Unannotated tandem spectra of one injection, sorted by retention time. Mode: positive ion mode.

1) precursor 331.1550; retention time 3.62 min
strong (>30%): 149.0609
medium (5-30%): 86.0974 105.0343 137.0593 145.0697 150.0637 151.0761 157.0664 185.1670 189.0958 195.0856 227.1068 238.0623 253.0812 253.1214 255.1011 267.1011 272.1030 285.1121
weak (<5%): 98.9751 123.0456 129.0716 151.0370 161.0650 197.0614 221.0579 225.0923 269.0789

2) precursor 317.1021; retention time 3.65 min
strong (>30%): 105.0348 149.0600 165.0552
medium (5-30%): 123.0450 147.0449 150.0628 156.1383
weak (<5%): 106.0320 153.0585 161.0592 163.0425 166.0570 207.0675 211.0891 239.0769 283.1098

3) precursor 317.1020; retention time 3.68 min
strong (>30%): 105.0346 149.0606
medium (5-30%): 123.0445 147.0445 150.0644 156.1397 165.0545
weak (<5%): 153.0589 163.0354 166.0576 167.0658 185.0700 207.0645 211.0875 283.1037

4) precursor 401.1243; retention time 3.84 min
strong (>30%): 251.0924 315.0880
medium (5-30%): 177.0537 181.0497 205.0497 235.0609 236.0665 252.0951 254.0582 266.0566 281.0838 299.0548 302.0782 309.0772 316.0935 325.0742 326.0770 340.0938
weak (<5%): 147.0446 190.0611 205.0869 279.0643 283.0640 300.0644 301.0727 317.0977 341.1001 399.0691

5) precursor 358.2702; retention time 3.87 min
strong (>30%): 86.0978 163.0398 199.1811
medium (5-30%): 87.1013 105.0341 132.1030 135.0455 144.1021 151.0430 163.0770 200.1853 227.1726 245.1868
weak (<5%): 137.0580 145.0292 161.0582 164.0403 191.0647 195.1040 246.1927 253.0861

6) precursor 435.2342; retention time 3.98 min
strong (>30%): 150.0936 230.1030 248.1137 273.0760
medium (5-30%): 142.1238 147.0447 153.0207 160.1331 196.0963 212.0932 226.1102 227.0867 231.1067 238.1493 244.1194 249.1155 259.2078 262.1286 263.1725 271.0623 274.0782 300.1479 307.1664 325.1796 337.2112 381.2001 399.2113 435.2297

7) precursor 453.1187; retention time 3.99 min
strong (>30%): 191.0346
medium (5-30%): 123.0450 129.0542 135.0426 137.0242 144.1003 147.0459 163.0386 165.0556 192.0395 207.0627 221.0493 259.0602 260.0654 271.0615 301.0704 302.0727 313.0699 317.0627 343.0872 411.1109
weak (<5%): 137.0598 153.0186 203.0371 233.0434 241.0493 412.1220 435.1249

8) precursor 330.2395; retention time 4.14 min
strong (>30%): 149.0605
medium (5-30%): 86.0982 105.0354 132.0804 143.1188 150.0659 159.0968 160.1357 216.1056 257.0455
weak (<5%): 143.0954 144.0857 166.0626 183.0910

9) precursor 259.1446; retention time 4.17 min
strong (>30%): 143.0748 158.0980
medium (5-30%): 130.0676 144.0801 146.0621 159.0986 168.0813 169.0885
weak (<5%): 102.0554 117.0589

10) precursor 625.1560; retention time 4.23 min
strong (>30%): 622.0291
medium (5-30%): 463.1033 540.0068 623.0328
weak (<5%): 393.9710 464.1069 475.9944 477.9900 558.0178

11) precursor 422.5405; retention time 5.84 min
strong (>30%): 131.0025 149.0132 167.0245
medium (5-30%): 98.9790 180.9859

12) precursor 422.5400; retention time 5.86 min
strong (>30%): 131.0016 149.0140 167.0219 233.0738
medium (5-30%): 221.0360 234.0735 251.0785

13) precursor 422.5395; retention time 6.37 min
strong (>30%): 112.9930 131.0022 149.0119
medium (5-30%): 167.0195 221.0310 277.0623

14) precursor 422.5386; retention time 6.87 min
strong (>30%): 131.0023 149.0114 167.0228
medium (5-30%): 98.9767 100.9930

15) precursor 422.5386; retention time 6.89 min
strong (>30%): 131.0023 149.0125
medium (5-30%): 152.9925 167.0209

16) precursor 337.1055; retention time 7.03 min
strong (>30%): 337.1040
medium (5-30%): 131.0037 149.0127 151.0077 167.0235 169.0163

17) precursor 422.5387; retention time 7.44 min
strong (>30%): 131.0030 149.0123
medium (5-30%): 167.0259 393.9747

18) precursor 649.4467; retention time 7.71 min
strong (>30%): 337.1067 649.4502
medium (5-30%): 338.1108

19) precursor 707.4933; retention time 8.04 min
strong (>30%): 707.4916
medium (5-30%): 365.1394
weak (<5%): 366.1479

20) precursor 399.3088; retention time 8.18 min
strong (>30%): 399.3089
medium (5-30%): 175.0177
weak (<5%): 149.0140 231.0830

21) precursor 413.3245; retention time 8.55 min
strong (>30%): 413.3240
medium (5-30%): 410.4731
weak (<5%): 411.4818

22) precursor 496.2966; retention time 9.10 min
strong (>30%): 494.5670 496.2965

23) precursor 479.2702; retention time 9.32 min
strong (>30%): 479.2683
weak (<5%): 337.1039

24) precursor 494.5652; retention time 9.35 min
strong (>30%): 494.5672
weak (<5%): 270.3152

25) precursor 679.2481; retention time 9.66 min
strong (>30%): 337.1049 365.1372
medium (5-30%): 338.1131 366.1402 381.3840 645.6298
weak (<5%): 367.1390 663.6426

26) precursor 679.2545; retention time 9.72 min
strong (>30%): 337.1070 365.1370
medium (5-30%): 338.1061 366.1404
weak (<5%): 365.0710 622.0355 661.6161

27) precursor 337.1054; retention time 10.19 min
strong (>30%): 337.1061
weak (<5%): 223.8931 224.8998 228.8866 236.8996 256.8944

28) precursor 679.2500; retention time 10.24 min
strong (>30%): 337.1047 365.1360
medium (5-30%): 338.1086 366.1391
weak (<5%): 367.1441 622.0243 677.4489

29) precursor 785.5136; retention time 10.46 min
strong (>30%): 785.5140
medium (5-30%): 190.9031 337.1048 762.5082
weak (<5%): 200.1208 365.1368 533.3156 649.4126

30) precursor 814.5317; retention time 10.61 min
strong (>30%): 814.5339
medium (5-30%): 337.1049 475.2912 649.4108
weak (<5%): 87.0455 200.1234 417.2496 533.3331 591.3867 707.4514 765.4918 792.0371

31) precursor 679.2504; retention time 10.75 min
strong (>30%): 337.1071 365.1368
medium (5-30%): 338.1068 366.1417
weak (<5%): 203.0510 367.1459 677.4148 677.4578

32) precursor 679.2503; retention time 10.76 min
strong (>30%): 337.1068 365.1367
medium (5-30%): 338.1109 366.1416
weak (<5%): 367.1396 677.4177 677.4810

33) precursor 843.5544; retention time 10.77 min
strong (>30%): 843.5565
medium (5-30%): 337.1052
weak (<5%): 87.0457 200.1238 203.1303 338.1086 417.2491 475.3005 533.3232 591.3763 592.3726 649.4160 707.4485 765.5030 841.0807

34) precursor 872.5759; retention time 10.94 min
strong (>30%): 872.5771
weak (<5%): 87.0455 99.0819 117.0919 190.9053 203.0597 229.1436 258.1632 337.1059 359.2049 365.1078 475.2861 533.3339 534.3384 591.3633 592.3766 647.3973 649.3942 707.4572 765.5049 823.5401 870.0896 870.5963

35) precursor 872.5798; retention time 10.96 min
strong (>30%): 872.5778
medium (5-30%): 190.9026 337.1097 649.4046
weak (<5%): 154.0895 200.1221 341.1968 365.1291 417.2479 475.2891 476.3007 533.3406 591.3715 707.4744 765.5021 823.5331

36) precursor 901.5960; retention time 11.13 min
strong (>30%): 901.5991
medium (5-30%): 337.1064
weak (<5%): 200.1256 258.1641 365.1041 417.2492 533.3298 591.3765 649.4160 707.4487 708.4529 765.5031 823.5372 899.1135 899.6166

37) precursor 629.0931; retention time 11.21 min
strong (>30%): 629.0938
weak (<5%): 313.1994 337.1072 365.1053 389.2509 505.3380

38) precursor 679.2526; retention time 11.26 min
strong (>30%): 337.1043 365.1372
medium (5-30%): 338.1081 366.1408
weak (<5%): 365.0798 367.1410 677.4022 677.4814

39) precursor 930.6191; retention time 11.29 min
strong (>30%): 930.6154
medium (5-30%): 337.1047 533.3251 928.6387
weak (<5%): 87.0437 99.0794 157.1237 200.1234 203.1293 359.2116 365.1075 475.2858 591.3804 592.3761 649.4218 650.4136 707.4527 708.4515 765.5025 823.5397 928.1387

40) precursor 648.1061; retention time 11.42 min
strong (>30%): 337.1057 648.1041
medium (5-30%): 338.1076
weak (<5%): 632.0963

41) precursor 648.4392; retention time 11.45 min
strong (>30%): 337.1046 648.4373
medium (5-30%): 338.1081

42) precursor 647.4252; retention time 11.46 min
strong (>30%): 337.1064 647.4245
medium (5-30%): 338.1105
weak (<5%): 365.1061 389.2511 423.2670 632.4206

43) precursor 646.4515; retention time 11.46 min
strong (>30%): 337.1055
medium (5-30%): 447.2909 632.0804
weak (<5%): 338.1042 496.3344 505.3399 533.3356 632.4326

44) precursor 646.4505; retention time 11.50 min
strong (>30%): 337.1043
weak (<5%): 80.9500 184.8883 338.1127 389.2469 417.2509 447.2943 533.3353 621.4103 632.4300 632.7500

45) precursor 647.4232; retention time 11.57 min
strong (>30%): 337.1050
medium (5-30%): 338.1087 647.4210

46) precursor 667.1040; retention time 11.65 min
strong (>30%): 667.1034
medium (5-30%): 337.1037 365.1075 447.2921 452.7920 481.3036 533.3267 591.3789
weak (<5%): 117.0938 417.2477 423.2625 452.2797

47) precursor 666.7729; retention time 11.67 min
strong (>30%): 666.7711
medium (5-30%): 135.0030 184.9826 337.1073 475.2962 534.3317 568.3762 591.3702 621.4292 651.7654 652.0862
weak (<5%): 117.0904 157.1213 162.0535 365.1362 380.2414 482.8186 505.3308 649.4147 651.4442

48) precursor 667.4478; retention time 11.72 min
strong (>30%): 667.4493
weak (<5%): 87.0464 117.0922 135.0049 157.1035 184.8857 207.0239 233.1735 311.2967 337.1089 351.2274 365.1343 394.2409 417.2487 423.2620 438.2889 447.2994 452.2861 475.2872 481.8159 505.3327 533.3247 563.3726 591.3713 651.7732 652.1098

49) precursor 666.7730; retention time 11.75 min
strong (>30%): 666.7715
medium (5-30%): 132.9888 135.0045 365.1323 409.2658 438.2853 475.2873 525.3537 533.3405

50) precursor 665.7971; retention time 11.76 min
strong (>30%): 134.9994 158.9639 191.0307 207.0197 337.1091 365.1359 380.2413 438.2901 481.2968 495.2726 505.3372 563.3904

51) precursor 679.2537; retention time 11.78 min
strong (>30%): 337.1061 365.1367
medium (5-30%): 338.1111 366.1418 495.2681 496.2674 551.3305 552.3341 607.3920 608.3964 663.4581
weak (<5%): 135.0035 367.1356 439.2103 495.2155 664.4601 677.4051 677.4918

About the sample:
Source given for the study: food fermentation metagenome
Acquired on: maXis
Study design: Untargeted LC-MS/MS metabolomics of commercial and homemade fermented beverages and related liquid foods (beer, wine, kombucha, spirits, kefir and others) from the Global FoodOmics project. Samples differ by product type and there is no experimental intervention.
Preparation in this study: Ethanol extraction of fermented liquids; C18 reversed-phase UHPLC, Bruker maXis Impact, positive polarity LC-MS/MS.
Sample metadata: method: C18 RP-UHPLC, positive mode, maXis Impact; extract: ethanol
Dataset: GFOP - Food - Plate3 fermentedLQ
Repository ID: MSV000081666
